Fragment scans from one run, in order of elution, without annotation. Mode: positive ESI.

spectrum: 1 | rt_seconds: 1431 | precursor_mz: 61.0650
* 61.011 -> 516
* 61.040 -> 39
* 61.065 -> 999
* 61.084 -> 404

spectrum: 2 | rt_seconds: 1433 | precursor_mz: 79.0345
* 61.011 -> 332
* 62.019 -> 82
* 63.998 -> 999

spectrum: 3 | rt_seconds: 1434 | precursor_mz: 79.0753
* 61.011 -> 344
* 62.019 -> 84
* 63.998 -> 999

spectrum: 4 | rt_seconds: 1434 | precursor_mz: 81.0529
* 63.007 -> 345
* 64.014 -> 85
* 65.994 -> 999
* 81.053 -> 380

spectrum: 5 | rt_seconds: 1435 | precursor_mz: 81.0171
* 63.007 -> 222
* 64.015 -> 54
* 65.994 -> 621
* 81.017 -> 999

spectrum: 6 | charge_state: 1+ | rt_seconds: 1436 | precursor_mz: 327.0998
* 52.988 -> 9
* 57.070 -> 18
* 62.982 -> 19
* 71.919 -> 8
* 78.914 -> 10
* 89.060 -> 22
* 91.111 -> 10
* 109.852 -> 9
* 133.086 -> 10
* 139.821 -> 9
* 142.939 -> 12
* 173.938 -> 8
* 175.058 -> 8
* 178.946 -> 14
* 211.110 -> 10
* 255.157 -> 27
* 327.100 -> 999

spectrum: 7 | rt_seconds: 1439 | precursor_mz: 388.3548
* 66.947 -> 49
* 67.947 -> 56
* 69.993 -> 53
* 89.060 -> 57
* 90.079 -> 51
* 133.087 -> 76
* 208.977 -> 65
* 208.986 -> 110
* 388.355 -> 999

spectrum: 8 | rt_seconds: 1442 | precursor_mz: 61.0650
* 59.033 -> 5
* 61.065 -> 999

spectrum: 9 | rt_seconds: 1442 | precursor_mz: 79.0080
* 61.011 -> 341
* 62.019 -> 80
* 63.998 -> 999

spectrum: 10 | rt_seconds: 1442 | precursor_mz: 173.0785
* 116.966 -> 53
* 130.982 -> 97
* 144.998 -> 111
* 156.998 -> 61
* 159.013 -> 999
* 173.079 -> 669

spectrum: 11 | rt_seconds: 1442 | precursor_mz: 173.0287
* 116.966 -> 46
* 130.982 -> 87
* 144.998 -> 115
* 156.998 -> 55
* 159.013 -> 999
* 173.029 -> 254

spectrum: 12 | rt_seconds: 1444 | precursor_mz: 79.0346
* 61.011 -> 342
* 62.019 -> 85
* 63.998 -> 999

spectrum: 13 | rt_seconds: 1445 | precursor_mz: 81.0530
* 63.007 -> 353
* 64.014 -> 88
* 65.994 -> 999
* 81.053 -> 421

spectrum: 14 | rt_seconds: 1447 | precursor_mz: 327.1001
* 57.070 -> 11
* 62.982 -> 20
* 89.060 -> 26
* 109.101 -> 12
* 133.086 -> 16
* 142.939 -> 17
* 178.946 -> 30
* 233.035 -> 8
* 236.947 -> 9
* 255.157 -> 21
* 263.086 -> 10
* 310.310 -> 14
* 327.100 -> 999

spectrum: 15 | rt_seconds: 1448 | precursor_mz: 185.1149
* 57.022 -> 39
* 72.949 -> 40
* 89.874 -> 46
* 129.019 -> 65
* 134.111 -> 43
* 139.009 -> 60
* 139.043 -> 74
* 185.115 -> 999

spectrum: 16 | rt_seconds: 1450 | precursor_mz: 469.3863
* 171.005 -> 34
* 189.016 -> 8
* 329.173 -> 112
* 401.173 -> 39
* 469.386 -> 999

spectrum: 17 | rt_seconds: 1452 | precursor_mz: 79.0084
* 61.011 -> 337
* 62.019 -> 84
* 63.998 -> 999

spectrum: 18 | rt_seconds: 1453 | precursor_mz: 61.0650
* 61.011 -> 626
* 61.040 -> 44
* 61.065 -> 999
* 61.084 -> 381

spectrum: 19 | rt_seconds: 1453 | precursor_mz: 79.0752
* 61.011 -> 337
* 62.019 -> 82
* 63.998 -> 999

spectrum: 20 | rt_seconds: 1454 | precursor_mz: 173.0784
* 116.966 -> 48
* 130.982 -> 105
* 144.998 -> 108
* 159.013 -> 999
* 173.079 -> 619

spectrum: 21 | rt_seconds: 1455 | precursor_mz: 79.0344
* 61.011 -> 339
* 62.019 -> 81
* 63.998 -> 999

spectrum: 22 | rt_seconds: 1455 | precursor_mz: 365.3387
* 53.045 -> 459
* 183.006 -> 670
* 185.043 -> 731
* 193.113 -> 484
* 203.053 -> 999
* 262.215 -> 468
* 333.179 -> 799
* 350.152 -> 533

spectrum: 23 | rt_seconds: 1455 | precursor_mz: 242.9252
* 106.951 -> 999
* 152.887 -> 256
* 180.064 -> 518

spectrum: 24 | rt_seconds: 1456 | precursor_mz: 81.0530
* 63.007 -> 357
* 64.014 -> 86
* 65.994 -> 999
* 81.053 -> 442

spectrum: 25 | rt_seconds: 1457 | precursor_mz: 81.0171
* 63.007 -> 221
* 64.014 -> 49
* 65.994 -> 613
* 81.017 -> 999

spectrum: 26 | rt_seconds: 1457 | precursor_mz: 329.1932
* 62.982 -> 7
* 95.078 -> 5
* 129.018 -> 12
* 138.881 -> 5
* 139.112 -> 6
* 212.001 -> 6
* 229.104 -> 6
* 230.932 -> 6
* 257.137 -> 6
* 270.784 -> 7
* 292.997 -> 5
* 295.753 -> 6
* 298.117 -> 5
* 301.344 -> 6
* 329.193 -> 999

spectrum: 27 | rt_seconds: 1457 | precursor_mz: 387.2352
* 55.036 -> 5
* 90.977 -> 5
* 91.058 -> 7
* 97.999 -> 6
* 108.067 -> 5
* 177.863 -> 6
* 193.065 -> 7
* 207.092 -> 25
* 284.691 -> 6
* 285.010 -> 12
* 296.279 -> 7
* 315.179 -> 9
* 327.398 -> 5
* 329.195 -> 14
* 387.236 -> 999

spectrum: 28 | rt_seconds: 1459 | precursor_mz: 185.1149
* 85.090 -> 58
* 139.010 -> 113
* 139.042 -> 79
* 153.024 -> 82
* 157.020 -> 81
* 157.102 -> 63
* 185.115 -> 999

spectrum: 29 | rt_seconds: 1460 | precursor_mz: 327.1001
* 57.070 -> 20
* 62.917 -> 12
* 62.982 -> 18
* 71.086 -> 11
* 72.952 -> 10
* 89.060 -> 24
* 90.104 -> 12
* 127.045 -> 12
* 142.939 -> 23
* 178.946 -> 33
* 192.949 -> 11
* 255.157 -> 35
* 310.310 -> 20
* 327.100 -> 999

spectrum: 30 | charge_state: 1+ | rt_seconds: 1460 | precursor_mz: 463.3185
* 90.977 -> 50
* 122.925 -> 45
* 207.949 -> 63
* 207.959 -> 57
* 327.100 -> 999
* 327.228 -> 67
* 395.087 -> 47

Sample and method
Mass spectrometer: Q Exactive HF
Preparation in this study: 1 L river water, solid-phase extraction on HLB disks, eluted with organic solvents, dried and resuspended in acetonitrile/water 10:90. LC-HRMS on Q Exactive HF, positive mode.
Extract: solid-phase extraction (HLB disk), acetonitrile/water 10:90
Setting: river, Luxembourg monitoring
Material: river surface water
Method: LC-HRMS Q Exactive HF, positive mode
Dataset: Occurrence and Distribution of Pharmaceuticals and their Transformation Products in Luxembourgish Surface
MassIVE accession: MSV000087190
